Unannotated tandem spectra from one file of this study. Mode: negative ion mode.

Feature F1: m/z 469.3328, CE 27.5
206.7916 5
377.2898 6
469.3335 999

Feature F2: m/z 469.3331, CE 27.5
469.3332 999

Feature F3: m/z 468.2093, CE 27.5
59.0139 48
61.9884 999

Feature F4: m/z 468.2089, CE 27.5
59.0139 46
61.9884 999

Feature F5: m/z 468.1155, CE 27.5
61.9884 999

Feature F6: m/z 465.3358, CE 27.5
59.0139 999
61.9886 940
105.9417 844
304.8666 928
315.2155 830
411.2631 765
427.9335 993
440.9509 883

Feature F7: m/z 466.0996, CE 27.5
61.9884 999

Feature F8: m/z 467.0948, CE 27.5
61.9884 999

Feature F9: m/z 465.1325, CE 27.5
59.0140 999
61.9885 639
66.9432 126
109.9477 132
121.0306 144
395.4714 140
405.2111 183

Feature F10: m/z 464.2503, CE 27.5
61.9884 999

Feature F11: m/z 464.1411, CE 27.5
61.9884 999
137.0246 63

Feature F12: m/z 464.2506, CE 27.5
61.9884 999

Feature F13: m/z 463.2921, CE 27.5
59.0139 999
217.0033 64
271.0245 63
300.0269 69

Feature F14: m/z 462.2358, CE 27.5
61.9884 999

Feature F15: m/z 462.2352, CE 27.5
59.0139 41
61.9883 999

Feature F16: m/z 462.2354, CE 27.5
61.9883 999

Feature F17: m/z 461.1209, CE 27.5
59.0139 51
61.9884 999

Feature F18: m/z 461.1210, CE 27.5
59.0139 55
61.9884 999

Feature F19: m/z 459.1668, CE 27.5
59.0139 999
133.0659 232

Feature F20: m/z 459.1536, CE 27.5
59.0139 999
121.0296 322
122.0330 126
123.0345 48
207.1392 42
297.0883 46

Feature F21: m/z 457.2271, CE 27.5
99.9260 51
100.9336 81
115.9208 999
116.9287 50
172.9546 65
457.2281 102

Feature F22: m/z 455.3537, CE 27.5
455.3538 999

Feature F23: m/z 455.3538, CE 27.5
455.3541 999

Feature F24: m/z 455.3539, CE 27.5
227.2021 313
455.3540 999

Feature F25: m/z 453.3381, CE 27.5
453.3384 999

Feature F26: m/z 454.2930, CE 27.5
61.9883 999

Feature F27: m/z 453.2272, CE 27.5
59.0140 999
61.9885 998
92.1019 577
117.9326 196
119.8730 166
121.0294 215
153.9024 159
173.0451 236
191.0567 186
453.2260 225

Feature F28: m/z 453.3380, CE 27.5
59.0141 9
92.0995 14
119.1100 9
135.0419 8
286.8638 9
355.3615 9
377.4389 9
393.1982 13
453.3384 999

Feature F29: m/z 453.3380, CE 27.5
59.0139 7
65.0104 5
96.8949 6
97.0658 5
116.9286 7
148.0023 7
173.1183 7
409.3299 12
453.3383 999

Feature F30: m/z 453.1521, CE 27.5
61.9884 999

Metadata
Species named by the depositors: Prunus persica
Instrument: Q Exactive
Title: Reference metabolome of Prunus persica, several tissues, redundant spectra removed
